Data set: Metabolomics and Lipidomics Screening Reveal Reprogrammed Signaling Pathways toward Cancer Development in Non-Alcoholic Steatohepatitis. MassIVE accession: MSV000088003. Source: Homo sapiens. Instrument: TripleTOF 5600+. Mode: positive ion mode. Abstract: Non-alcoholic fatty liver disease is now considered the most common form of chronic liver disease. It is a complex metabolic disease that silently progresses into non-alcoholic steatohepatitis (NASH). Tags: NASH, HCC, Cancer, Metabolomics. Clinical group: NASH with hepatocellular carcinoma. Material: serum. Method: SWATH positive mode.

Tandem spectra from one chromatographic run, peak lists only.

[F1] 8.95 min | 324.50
133.0874 52
177.1130 31
231.0566 252
232.0631 45
241.1003 74
256.0970 36
273.0858 34
283.1122 76
294.1223 44
301.1248 81
302.1129 38
304.2175 31
313.1476 39
314.1320 999
315.1349 217
316.1343 49
317.1194 43

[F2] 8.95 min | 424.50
89.0600 372
133.0852 467
177.1110 194
231.0570 139
305.1543 146
314.1289 999
315.1302 212
332.1400 896
333.1428 353
370.0952 151
384.0760 181
404.2306 638
404.7326 209
412.0971 218
412.7458 472
413.2465 197
415.2490 149
421.2560 350

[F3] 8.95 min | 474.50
133.0853 469
147.0655 419
207.0302 276
221.0827 290
341.0164 999
342.0214 304
369.1222 341
429.0886 559
443.2840 776
444.2887 375
445.1215 964
446.1248 412
451.1929 385
453.2085 473
455.2397 313
457.2631 336
465.2648 822
466.0254 281

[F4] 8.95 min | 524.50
89.0600 415
133.0857 652
177.1103 394
195.1223 197
281.0515 628
282.0502 200
305.1469 225
501.2924 392
503.1120 257
503.2949 208
504.1136 195
509.2085 202
509.8106 360
510.2196 999
510.3025 211
511.2249 393
518.3117 338
520.3276 195

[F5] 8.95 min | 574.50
89.0583 361
133.0838 485
177.1115 374
324.0604 275
396.0428 999
542.2843 381
543.2913 503
545.3127 299
550.7990 269
553.3111 251
553.8307 366
555.0591 373
560.3229 245
561.2617 291
562.2024 247
562.3485 510
564.3626 557
569.3026 639

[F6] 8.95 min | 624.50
133.0853 320
355.0701 525
356.0689 286
591.3594 251
603.2988 216
604.3592 366
606.3326 306
608.3770 736
609.3079 221
610.1805 999
611.1796 682
611.3214 241
612.1880 726
613.1813 312
615.1839 218
617.2500 322
617.4700 213
622.7744 242

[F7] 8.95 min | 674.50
120.0794 665
253.1166 674
254.1200 150
382.1699 143
497.1973 258
610.7476 387
611.2455 446
611.7457 132
652.4064 281
653.4105 120
654.2583 163
654.7586 147
655.2732 132
663.2651 999
663.7664 803
664.2707 346
664.7706 122
669.3032 171

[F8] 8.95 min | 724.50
133.0852 62
177.1095 53
701.2195 75
701.3929 194
701.7250 53
702.2197 54
702.4042 44
704.2229 41
704.7196 43
712.2092 56
712.7096 42
713.3348 152
714.3395 46
717.3644 999
718.3701 392
719.3765 278
720.3765 88
721.3893 60

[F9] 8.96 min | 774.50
434.1992 38
757.3629 238
758.3621 95
759.3636 51
761.3918 999
762.3956 359
763.4042 238
764.4062 88
765.4407 42

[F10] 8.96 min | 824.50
797.9931 49
799.4885 37
801.3876 999
802.3924 437
803.2377 34
803.3925 252
804.3950 51
807.4590 279
808.4699 146
808.8254 32
809.5016 34
810.4760 38
811.4836 35
818.2208 32
821.5022 54
821.7754 47
822.2537 35
822.5082 53

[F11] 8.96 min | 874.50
692.2485 198
853.0182 95
853.2803 96
853.5211 128
853.7991 139
854.2761 98
854.8287 96
857.3351 999
858.3361 500
859.3267 286
863.8669 91
864.5240 102
868.1138 86
868.5059 219
869.5058 109
870.5214 110
872.5272 97
872.8782 89

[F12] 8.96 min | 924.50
900.5453 331
903.5534 378
904.4678 999
905.4901 451
905.5645 421
907.4783 523
909.5660 503
909.8921 599
910.2280 560
912.5401 409
913.5459 467
914.5549 569
915.2377 453
915.5551 682
917.2577 388
919.0434 344
919.5594 564
921.5499 345

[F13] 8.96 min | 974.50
946.5845 108
951.9268 108
952.2596 176
952.4886 84
952.5883 174
955.2410 78
956.9370 88
957.3030 128
957.5405 138
958.5586 114
959.2384 74
959.5729 90
960.2521 78
961.5902 72
964.4481 339
965.4622 145
971.3799 999
972.3713 846

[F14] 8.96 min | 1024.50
989.6054 352
1001.5816 629
1002.4512 373
1003.5255 317
1005.5859 325
1009.3262 836
1009.4816 671
1010.3287 999
1010.6108 336
1011.3145 355
1014.2481 393
1015.0248 395
1015.3964 472
1016.6137 635
1018.5997 704
1019.6040 723
1021.6298 396
1022.5998 356

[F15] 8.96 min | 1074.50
1053.0134 276
1053.2751 318
1053.5195 542
1054.2793 203
1059.6044 252
1062.6385 624
1063.0094 186
1063.2837 379
1063.5359 293
1063.6255 404
1063.7668 224
1064.0300 271
1064.6199 250
1067.5811 999
1068.5929 691
1069.5876 197
1071.4486 208
1072.4398 201

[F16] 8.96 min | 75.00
51.0267 34
53.0029 92
53.0387 35
55.0554 39
56.0489 39
58.0642 33
59.0513 999
60.0424 96
61.0336 132
69.0438 214
72.0816 36

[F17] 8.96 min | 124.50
55.0520 62
58.0637 542
59.0476 138
59.0713 200
65.0379 95
70.0634 100
72.0791 62
73.0635 52
77.0376 41
85.0635 40
91.0511 49
93.0591 40
107.0751 53
108.0768 33
116.0715 53
118.0843 999
119.0863 130
121.0293 67

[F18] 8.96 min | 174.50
59.0490 213
65.0386 369
70.0639 257
77.0377 396
79.0524 597
91.0531 644
105.0687 315
106.0638 328
107.0472 262
121.0247 253
130.0665 283
134.0610 438
135.0445 542
149.0237 267
162.0547 999
162.1118 384
163.0437 226
164.0647 375

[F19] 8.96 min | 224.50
79.0512 264
93.0673 323
130.0636 293
133.0816 288
146.0595 460
149.0213 735
159.0646 281
159.0893 377
165.0536 518
179.0690 714
188.0682 434
193.0840 979
201.1002 260
205.1597 999
206.1635 270
219.0584 277
220.1802 286
221.0831 231

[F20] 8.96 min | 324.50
133.0844 34
231.0541 294
232.0569 54
241.0993 41
245.1068 32
275.1386 48
283.1082 65
288.1490 54
291.1693 35
301.1198 117
302.1387 32
304.2122 33
311.9695 49
313.1325 46
313.9648 34
314.1288 999
315.1293 299
317.1129 40

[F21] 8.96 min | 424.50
89.0612 180
133.0852 327
177.1114 162
241.1367 107
273.1273 105
314.1305 999
315.1324 225
332.1404 996
333.1437 233
370.0951 120
384.0728 190
400.2260 149
404.2329 405
404.7310 139
412.0935 252
412.7436 403
413.2447 219
421.2576 215

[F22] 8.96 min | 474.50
133.0859 535
147.0656 367
207.0353 347
341.0193 728
342.0206 382
369.1153 286
422.0349 351
429.0869 492
443.2826 999
445.1144 940
446.1197 304
447.1194 458
452.1656 282
457.2674 348
459.1676 319
465.2700 834
466.0272 392
472.0309 336

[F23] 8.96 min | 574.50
89.0599 491
133.0867 826
177.1131 523
396.0467 700
542.2859 374
543.2938 418
545.3159 513
553.8381 581
554.3350 552
555.0607 619
555.2690 466
556.0455 407
561.2601 572
562.3439 616
564.3591 999
567.3265 472
569.2554 399
569.3094 456

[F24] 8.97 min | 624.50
133.0858 215
177.1108 187
221.0837 185
355.0710 749
356.0767 212
357.0685 171
591.3579 210
604.3561 346
606.3510 281
608.3839 632
609.3036 203
610.1879 999
611.1879 681
611.2708 228
612.1900 398
614.3669 343
617.2289 369
622.3789 180

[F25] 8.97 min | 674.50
120.0797 877
240.1332 140
253.1182 817
254.1217 161
382.1728 203
497.1966 283
610.7470 467
611.2494 513
612.2447 154
652.4099 266
653.4091 144
654.2617 188
654.7584 140
663.2711 999
663.7722 892
664.2729 541
664.7705 183
669.3036 181

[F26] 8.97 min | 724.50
133.0858 59
177.1068 55
698.7872 53
699.2864 42
701.2225 66
701.3934 166
701.7277 46
702.3922 63
703.4083 38
710.4366 40
712.2194 44
713.2156 39
713.3344 149
714.3406 54
717.3651 999
718.3714 330
719.3736 227
720.3773 97

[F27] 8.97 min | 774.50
757.3618 205
758.3605 81
759.3687 59
761.3937 999
762.3961 361
763.4073 229
764.4222 75
765.4438 32

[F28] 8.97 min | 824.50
800.9936 35
801.3879 999
802.2429 38
802.3946 422
803.2448 45
803.3870 226
804.3964 57
807.2276 43
807.4532 219
808.4686 140
808.8440 34
809.4810 51
811.4946 35
814.4846 41
816.0031 38
818.4997 33
821.5031 52
822.2334 48

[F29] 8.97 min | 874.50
675.2482 104
692.2571 195
852.5266 99
853.5251 144
855.5016 97
857.3323 999
858.3401 586
858.5266 99
859.3273 184
861.5022 93
863.5172 87
866.5081 102
868.4822 233
868.7894 115
869.1177 112
869.5081 90
870.5151 92
872.8741 114

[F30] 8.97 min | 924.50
902.0230 425
902.3068 379
902.5357 433
903.5355 348
904.2352 357
904.4714 675
905.4785 999
908.5657 451
909.5612 420
909.8976 412
911.2997 371
912.5505 490
913.5463 374
914.5599 694
914.9001 436
915.2352 530
915.5518 670
921.4730 375
